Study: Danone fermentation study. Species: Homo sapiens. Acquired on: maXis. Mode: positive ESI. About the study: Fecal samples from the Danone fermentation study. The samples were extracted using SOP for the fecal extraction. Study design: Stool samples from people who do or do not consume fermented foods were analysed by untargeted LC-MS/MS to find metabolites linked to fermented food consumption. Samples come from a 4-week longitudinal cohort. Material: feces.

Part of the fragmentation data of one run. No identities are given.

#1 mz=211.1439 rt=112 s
strong (>30%): 149.0582 193.1345 211.1420
medium (5-30%): 81.0323 105.0375 122.0972 140.0395 142.0512 144.9975 150.0534 150.0946 159.0816 165.1411 180.0498 187.1002 194.1362 195.1211 196.0074

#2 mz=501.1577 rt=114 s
strong (>30%): 501.1602
medium (5-30%): 137.0590
weak (<5%): 133.0499 145.0701 149.0649 197.0110 223.1314 285.0831 303.1237 321.1000 330.9913 342.1279 349.1473 355.1125 357.0902 411.1337 434.1510 499.1550

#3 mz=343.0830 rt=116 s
strong (>30%): 163.0762
medium (5-30%): 105.0320 137.0227 163.0367 164.0768 181.0501 265.0526 283.0596 325.0683
weak (<5%): 95.0474 153.0554 235.1210 237.0563 255.0624 284.0656 285.0845 324.1717 341.2746

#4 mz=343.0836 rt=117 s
strong (>30%): 163.0749
medium (5-30%): 105.0325 163.0405 181.0516 237.0546 255.0698 283.0612 325.0740
weak (<5%): 106.0364 110.0404 124.0754 137.0202 145.0268 183.0768 238.0651 256.0807 265.0558 301.0785

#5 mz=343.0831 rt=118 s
strong (>30%): 163.0749
medium (5-30%): 105.0317 137.0235 163.0388 164.0755 181.0465 182.0500 185.0882 199.0602 283.0611 291.0847
weak (<5%): 86.0374 150.8517 155.0710 227.0805 237.0577 255.0636 326.0739

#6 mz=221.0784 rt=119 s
strong (>30%): 221.0795
medium (5-30%): 81.0686 91.0535 93.0546 120.0838 154.0338 162.0420 163.0371 166.9474 177.0636 178.0890 180.0991 200.0279 200.1258 204.0213 204.0559 208.0715 212.0669

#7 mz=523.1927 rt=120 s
strong (>30%): 337.1053
medium (5-30%): 209.0781 338.1105 498.4970 507.4973
weak (<5%): 136.0751 139.0397 194.0476 208.1032 219.0772 237.1221 253.0845 259.0035 299.9319 303.2934 315.0922 339.1053 488.1967

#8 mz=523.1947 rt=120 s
strong (>30%): 337.1030
medium (5-30%): 209.0776 337.1520 338.1060 498.4972 507.5234 520.2003
weak (<5%): 152.0823 224.1156 231.0805 299.1487 317.0992 331.0719 334.3425 335.1820 451.4872 480.1613 521.2016

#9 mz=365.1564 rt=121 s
strong (>30%): 167.0697 182.0776 347.1676
medium (5-30%): 151.0662 168.0751 189.0551 191.0374 193.0903 197.0614 209.0765 215.0277 224.0943 226.0752 228.0886 233.0680 260.0352 301.1051 363.1688

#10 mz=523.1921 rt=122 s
strong (>30%): 337.1030
medium (5-30%): 139.0358 209.0555 209.0756 338.1099 454.1104 474.1653 498.4903 506.1684 507.5013 521.1796
weak (<5%): 181.0537 217.0954 250.9043 265.0683 308.0977 382.0844 506.2685

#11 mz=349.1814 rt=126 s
strong (>30%): 349.1825
medium (5-30%): 185.0814
weak (<5%): 125.0619 129.9866 139.0399 140.0446 154.0625 162.0598 187.0817 193.1341 195.0570 196.0064 227.2139 270.0604 291.0384 304.0642 329.0623 331.1196

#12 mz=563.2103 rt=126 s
strong (>30%): 251.1244 337.1009
medium (5-30%): 167.0667 252.1291 383.1521 385.1465 560.1893
weak (<5%): 162.0717 227.2065 246.0809 266.1353 316.1881 323.1477 338.1071 341.1535 344.7214 403.1540 429.0804

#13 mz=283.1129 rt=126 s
strong (>30%): 107.0909 111.1230 153.1278 165.1282 188.0725 205.0528 214.1123 215.0242 225.1091 239.1032 241.0888 245.0623 251.0533 254.1899 260.0067 265.1504 277.0496 283.1096

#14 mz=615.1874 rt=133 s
strong (>30%): 337.1053
medium (5-30%): 301.0717 338.1065
weak (<5%): 339.1100

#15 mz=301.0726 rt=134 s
strong (>30%): 301.0695
medium (5-30%): 92.0487 98.9835 127.0847 142.1272 152.0425 167.0743 176.0612 195.8680 215.0673 224.0636 230.0108 235.0995 255.1068 273.1016 279.0491 299.1549 299.1894

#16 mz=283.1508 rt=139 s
strong (>30%): 283.1500
medium (5-30%): 265.1397
weak (<5%): 116.9889 122.1032 130.0825 154.0613 163.1486 165.0597 166.1316 177.0456 177.1429 179.1124 181.0455 217.0402 240.0686 259.0593 264.1607 265.1055

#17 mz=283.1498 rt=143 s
strong (>30%): 283.1531
medium (5-30%): 126.0962 196.0279 211.0487 223.0492 225.1096 259.0734 261.0611 264.0867 265.1422 268.1130 270.0775 281.1289 281.1915
weak (<5%): 105.0297 124.0637 158.1230 268.0817

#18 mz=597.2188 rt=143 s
strong (>30%): 233.0814 283.1523 337.1046
medium (5-30%): 85.0270 167.0670 205.0856 225.1145 249.1066 263.0923 265.1388 281.1354 284.1353 338.1120 435.1122 435.1661 449.6979 532.6341 595.2731

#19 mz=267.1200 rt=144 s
strong (>30%): 267.1230
medium (5-30%): 91.9874 107.0721 125.0599 149.0591 177.0473 179.1588 192.1003 203.0880 203.1496 212.0406 222.1483 234.0824 238.9953 249.0831 249.1342 250.1079 254.0830

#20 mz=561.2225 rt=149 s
strong (>30%): 249.0647 387.1325
medium (5-30%): 167.0701 213.0444 231.0547 337.1049 385.1647 388.1350 405.1419
weak (<5%): 195.0325 231.1019 232.0563 248.0860 250.0709 251.0731 383.1406 389.1315 401.1633

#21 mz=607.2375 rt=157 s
strong (>30%): 605.2213 607.2361
medium (5-30%): 189.0527 337.1075 365.1360 445.1801
weak (<5%): 123.0450 265.1075 267.1514 285.0214 295.1485 296.1326 338.1043 366.1411 416.1690 589.1954 592.2925 604.2500

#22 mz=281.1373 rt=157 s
strong (>30%): 281.1361
medium (5-30%): 139.0332 165.0908 179.0423 245.1358 247.0847 264.1585 265.1413 272.1126
weak (<5%): 114.1142 179.0649 203.0188 216.0325 224.0703 235.1400 251.1130 256.1090 265.1694

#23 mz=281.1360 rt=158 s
strong (>30%): 281.1367
medium (5-30%): 139.0376 165.0885 203.0765 264.1596 269.1140
weak (<5%): 90.9590 114.0606 117.0327 121.0841 145.0709 149.0699 155.1046 162.0891 162.9450 238.1104 263.0976 265.0661

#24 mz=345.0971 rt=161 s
strong (>30%): 163.0753 181.0520
medium (5-30%): 105.0317 133.0609 164.0779 175.0370 189.0500 204.0648 209.1207 217.0490 235.0633 241.0745 249.0859 327.1498 343.1134 343.1537 343.1873 345.0964

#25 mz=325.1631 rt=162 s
strong (>30%): 126.0923 263.1602 325.1663
medium (5-30%): 83.0859 136.0745 164.0712 165.0743 173.0988 181.0503 182.0822 200.0921 250.0968 264.1584 305.1363 307.1505 308.1512 323.1461 323.1996

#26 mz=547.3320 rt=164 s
strong (>30%): 89.0603 133.0861 177.1119 337.1039 547.3390
medium (5-30%): 139.0360 205.0430 221.1297 222.1446 233.0810 249.1149 265.1658 347.1169 420.1902 441.2627 503.2690 545.2630 545.3202

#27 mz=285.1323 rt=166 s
strong (>30%): 285.1285
medium (5-30%): 96.0541 101.0705 105.0695 115.0725 140.1440 142.0481 153.0194 159.1201 193.0905 199.0980 211.0947 221.0519 221.1058 241.1568 265.1306 283.1478 283.2014

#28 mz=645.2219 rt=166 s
strong (>30%): 181.0497
medium (5-30%): 153.0545 182.0543 199.0591 267.1576 303.1260 313.0908 325.0927 343.1039
weak (<5%): 150.0637 155.0715 268.1664 271.0917 293.1176 326.0927 327.0935 344.0928 643.2369

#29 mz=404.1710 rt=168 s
strong (>30%): 149.0599 177.0552 386.1582 404.1747
medium (5-30%): 150.0567 153.0538 161.0618 164.0750 205.0491 209.1279 239.1032 250.1067 251.1115 258.1109 313.1103 313.1709 341.1080 402.1940

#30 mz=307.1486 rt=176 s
strong (>30%): 307.1509
medium (5-30%): 136.1209 146.0701 177.0781 178.1190 195.0564 198.0941 207.1107 233.0552 245.0709 255.0445 257.0655 262.1069 286.1220 295.0585 305.1338 305.1789
weak (<5%): 149.0232
